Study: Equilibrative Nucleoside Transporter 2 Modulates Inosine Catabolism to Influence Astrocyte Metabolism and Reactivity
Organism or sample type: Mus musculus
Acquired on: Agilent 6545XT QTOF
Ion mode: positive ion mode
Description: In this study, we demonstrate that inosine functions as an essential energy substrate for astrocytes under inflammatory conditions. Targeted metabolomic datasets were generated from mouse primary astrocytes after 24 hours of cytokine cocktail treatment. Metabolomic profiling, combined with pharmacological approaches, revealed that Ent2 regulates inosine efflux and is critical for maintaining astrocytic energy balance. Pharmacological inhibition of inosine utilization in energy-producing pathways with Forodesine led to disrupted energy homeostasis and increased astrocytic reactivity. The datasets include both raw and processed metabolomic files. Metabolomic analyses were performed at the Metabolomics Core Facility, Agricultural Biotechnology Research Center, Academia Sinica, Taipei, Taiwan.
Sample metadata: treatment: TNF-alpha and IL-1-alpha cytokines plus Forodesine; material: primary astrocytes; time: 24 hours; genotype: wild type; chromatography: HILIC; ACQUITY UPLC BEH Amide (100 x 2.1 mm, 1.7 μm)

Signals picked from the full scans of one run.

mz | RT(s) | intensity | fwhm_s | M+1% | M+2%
260.197 | 393 | 9.3e3 | 6 | - | -
242.642 | 395 | 2.7e3 | 5 | 23 | -
218.150 | 398 | 3.0e3 | 5 | 11 | -
85.085 | 404 | 2.3e3 | 8 | - | -
161.129 | 405 | 2.2e4 | 6 | 7 | -
72.081 | 405 | 1.5e4 | 7 | 11 | -
144.103 | 405 | 8.0e4 | 6 | 5 | -
84.081 | 405 | 4.9e4 | 8 | - | -
115.124 | 407 | 1.2e3 | 142 | - | -
200.095 | 409 | 1.2e3 | 42 | - | -
246.182 | 410 | 8.7e4 | 5 | 7 | 1
261.174 | 411 | 1.6e4 | 17 | 9 | -
173.074 | 412 | 2.5e3 | 18 | - | -
129.139 | 414 | 3.9e3 | 148 | - | -
230.187 | 418 | 4.7e3 | 9 | 13 | -
158.166 | 418 | 5.3e3 | 207 | - | -
142.086 | 418 | 2.9e3 | 10 | - | -
357.250 | 419 | 7.3e3 | 9 | 17 | -
98.097 | 420 | 3.2e3 | 209 | - | -
141.138 | 420 | 2.3e3 | 198 | - | -
127.123 | 421 | 2.3e3 | 160 | - | -
227.223 | 422 | 9.4e3 | 259 | - | -
112.113 | 424 | 1.9e3 | 116 | - | -
89.108 | 424 | 3.2e3 | 202 | - | -
146.165 | 425 | 3.3e3 | 68 | - | -
175.144 | 427 | 1.9e3 | 9 | - | -
298.187 | 428 | 1.7e3 | 12 | - | -
369.249 | 433 | 1.7e3 | 10 | 21 | -
215.223 | 434 | 7.5e3 | 205 | - | -
228.226 | 434 | 1.3e3 | 215 | - | -
706.226 | 448 | 1.2e3 | 4 | - | -
713.361 | 457 | 1.6e3 | 4 | - | -
828.090 | 457 | 5.7e4 | 3 | 5 | -
710.079 | 457 | 5.6e4 | 3 | 2 | -
709.936 | 457 | 5.6e4 | 3 | 2 | -
828.424 | 457 | 4.1e4 | 3 | 3 | -
993.506 | 457 | 4.0e4 | 3 | 9 | 1
827.923 | 457 | 3.9e4 | 3 | 140 | -
710.222 | 457 | 3.9e4 | 3 | 2 | -
993.707 | 457 | 3.9e4 | 3 | 4 | -
709.793 | 457 | 3.8e4 | 3 | 6 | -
993.306 | 457 | 2.9e4 | 3 | 29 | 2
993.907 | 457 | 2.8e4 | 3 | 4 | -
710.365 | 457 | 2.6e4 | 3 | 2 | -
994.107 | 457 | 1.6e4 | 3 | 5 | -
709.649 | 457 | 1.4e4 | 3 | 44 | -
827.756 | 457 | 1.3e4 | 3 | - | -
710.508 | 457 | 1.2e4 | 3 | - | -
828.758 | 457 | 1.1e4 | 3 | 7 | -
993.104 | 457 | 9.7e3 | 3 | - | -
621.321 | 457 | 6.5e3 | 4 | - | -
621.571 | 457 | 4.9e3 | 5 | - | -
621.195 | 457 | 4.5e3 | 4 | 62 | -
997.901 | 457 | 4.3e3 | 3 | 10 | -
998.102 | 457 | 4.0e3 | 3 | - | -
998.302 | 457 | 3.0e3 | 3 | - | -
831.753 | 457 | 2.2e3 | 3 | - | -
998.503 | 457 | 2.0e3 | 3 | - | -
713.219 | 457 | 2.0e3 | 3 | - | -
713.076 | 457 | 2.0e3 | 4 | - | -
621.069 | 457 | 1.6e3 | 4 | 31 | -
831.585 | 457 | 1.6e3 | 3 | 128 | -
624.193 | 457 | 1.5e3 | 4 | - | -
621.821 | 457 | 1.4e3 | 4 | - | -
832.087 | 457 | 1.4e3 | 3 | - | -
624.067 | 457 | 1.4e3 | 4 | - | -
624.319 | 457 | 1.3e3 | 3 | - | -
621.445 | 458 | 6.2e3 | 4 | - | -
997.700 | 458 | 2.9e3 | 3 | 34 | -
712.932 | 458 | 1.7e3 | 3 | - | -
721.218 | 458 | 1.3e3 | 3 | - | -
997.499 | 458 | 1.3e3 | 3 | - | -
246.181 | 464 | 1.9e3 | 7 | - | -
206.152 | 465 | 1.3e3 | 14 | - | -
952.633 | 483 | 1.4e3 | 20 | - | -
952.522 | 484 | 1.3e3 | 22 | - | -
779.429 | 487 | 1.4e3 | 16 | - | -
779.702 | 487 | 1.2e3 | 22 | - | -
779.611 | 490 | 1.5e3 | 18 | - | -
779.520 | 490 | 1.8e3 | 15 | - | -
104.071 | 515 | 1.5e3 | 263 | - | -
176.092 | 523 | 2.3e3 | 19 | - | -
685.280 | 523 | 1.4e3 | 17 | 28 | -
510.196 | 523 | 1.3e3 | 17 | 28 | -
343.144 | 524 | 3.7e3 | 17 | 14 | -
224.128 | 535 | 4.9e3 | 464 | - | -
437.097 | 694 | 1.7e3 | 117 | - | -
97.065 | 747 | 1.2e3 | 209 | - | -
223.977 | 748 | 1.8e3 | 97 | - | -
201.102 | 752 | 3.4e3 | 112 | - | -
123.081 | 761 | 1.3e3 | 158 | - | -
138.066 | 783 | 1.4e3 | 107 | - | -
116.107 | 786 | 1.0e4 | 92 | - | -
122.081 | 789 | 2.2e3 | 370 | - | -
